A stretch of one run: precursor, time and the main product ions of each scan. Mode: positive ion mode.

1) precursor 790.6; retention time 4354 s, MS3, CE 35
Strong (15-100%): [650.5 690.7 772.5]
Weak (0-15%): [754.6]

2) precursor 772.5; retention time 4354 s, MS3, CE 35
Strong (15-100%): [222.7 423.2]

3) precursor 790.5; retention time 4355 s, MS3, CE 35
Strong (15-100%): [773.1]

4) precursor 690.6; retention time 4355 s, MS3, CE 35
Strong (15-100%): [290.3 301.7 452.3 499.2 590.5]

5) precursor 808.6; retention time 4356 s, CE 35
Strong (15-100%): [650.6 690.5 754.5 772.4 790.5]
Weak (0-15%): [678.1 773.1]

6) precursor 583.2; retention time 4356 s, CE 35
Strong (15-100%): [343.2 344.3 565.3 566.3 568.3]
Weak (0-15%): [251.2 283.2 297.3 325.2 400.3 402.5 403.3 415.3 416.3 417.2 418.3 510.4 519.5 523.6 538.4 539.4 547.4 555.4 567.4 569.2]

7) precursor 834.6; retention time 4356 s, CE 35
Strong (15-100%): [676.4 716.4 780.2 798.5 816.6]
Weak (0-15%): [366.4 401.0 504.3 680.5 718.7]

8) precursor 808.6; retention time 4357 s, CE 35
Strong (15-100%): [651.6 690.5 691.6 772.7 773.6 790.6 791.6]
Weak (0-15%): [375.1 425.6 503.4 650.6 749.4 754.5 755.6 777.0]

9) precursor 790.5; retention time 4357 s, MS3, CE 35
Strong (15-100%): [772.6]
Weak (0-15%): [482.9 496.3 754.2]

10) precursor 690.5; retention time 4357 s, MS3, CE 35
Strong (15-100%): [222.2 237.3 286.8]

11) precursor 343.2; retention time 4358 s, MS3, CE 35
Strong (15-100%): [283.2 284.2]
Weak (0-15%): [279.2 287.2 297.1]

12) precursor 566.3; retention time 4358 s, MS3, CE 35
Strong (15-100%): [313.4 325.3 341.4 343.4 385.4 401.4 486.3 489.7 504.6 506.7 520.5 521.4 537.4 538.6 548.3 549.5 550.3]
Weak (0-15%): [383.0 407.6 426.5 488.4 517.3 547.3]

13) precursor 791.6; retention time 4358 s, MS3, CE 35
Strong (15-100%): [543.9 691.8 773.5]
Weak (0-15%): [354.8 540.9 651.6 784.0]

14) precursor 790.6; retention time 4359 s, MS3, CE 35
Strong (15-100%): [690.8 754.4 772.4]

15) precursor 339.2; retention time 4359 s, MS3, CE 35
Strong (15-100%): [303.3 321.3]
Weak (0-15%): [161.1 199.1 211.1 229.2 245.5 251.3 267.3 279.3 283.2 307.4 311.2]

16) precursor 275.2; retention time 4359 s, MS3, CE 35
Strong (15-100%): [193.1 239.3 257.2 266.2]
Weak (0-15%): [95.7 122.9 135.1 161.0 178.9 181.1 215.5]

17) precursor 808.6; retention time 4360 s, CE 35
Strong (15-100%): [650.5 651.6 690.5 691.5 772.5 773.5 790.5 791.5]
Weak (0-15%): [729.7 754.5]

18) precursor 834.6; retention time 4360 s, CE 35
Strong (15-100%): [676.5 716.5 780.5 798.6 816.5]
Weak (0-15%): [229.6 452.1 652.1 752.2 769.1 775.5 806.9]

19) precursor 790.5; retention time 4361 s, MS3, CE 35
Strong (15-100%): [491.5 772.6]
Weak (0-15%): [562.1]

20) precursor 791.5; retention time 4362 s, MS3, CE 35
Strong (15-100%): [754.7 773.3 773.9]

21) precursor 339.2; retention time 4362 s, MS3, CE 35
Strong (15-100%): [321.4]
Weak (0-15%): [107.0 121.2 147.2 159.0 203.4 211.2 225.0 227.3 231.4 241.1 243.0 255.3 272.8 278.7 279.4 293.1]

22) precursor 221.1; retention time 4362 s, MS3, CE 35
Strong (15-100%): [161.1 185.0 203.0]
Weak (0-15%): [153.1 159.2 165.1 175.0 204.9]

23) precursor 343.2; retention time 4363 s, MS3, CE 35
Strong (15-100%): [283.2 284.2]
Weak (0-15%): [223.2 265.2 325.1 326.1 343.3]

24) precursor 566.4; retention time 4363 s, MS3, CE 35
Strong (15-100%): [343.2 385.0 401.3 416.5 476.5 494.4 506.3 538.4 548.3 549.3]
Weak (0-15%): [152.4 277.2 281.3 283.3 284.1 325.5 331.0 383.5 400.3 442.7 473.2 488.5 491.6 493.2 507.6]

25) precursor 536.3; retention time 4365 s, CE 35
Strong (15-100%): [518.4]
Weak (0-15%): [184.1 436.4 486.6 495.9 500.3 527.6]

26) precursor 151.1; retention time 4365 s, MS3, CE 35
Strong (15-100%): [107.0]

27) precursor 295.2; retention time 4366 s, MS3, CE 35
Strong (15-100%): [277.2]
Weak (0-15%): [184.9]

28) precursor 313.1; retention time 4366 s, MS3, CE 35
Strong (15-100%): [277.2 295.2]
Weak (0-15%): [174.0 203.0 211.3 229.0]

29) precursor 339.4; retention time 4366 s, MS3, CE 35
Strong (15-100%): [321.3]
Weak (0-15%): [108.8 135.3 171.1 177.1 197.4 211.2 213.2 215.2 225.4 245.1 293.2 297.4 311.7 315.1]

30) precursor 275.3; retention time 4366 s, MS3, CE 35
Strong (15-100%): [135.1 147.1 165.3 166.9 175.3 183.4 239.1 257.3]
Weak (0-15%): [122.9 215.3]

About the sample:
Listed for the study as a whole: food metagenome, blank sample
Instrument: LTQ-FT (Thermo Fisher Scientific)
Run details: organism: food metagenome; food: Pork hum
Data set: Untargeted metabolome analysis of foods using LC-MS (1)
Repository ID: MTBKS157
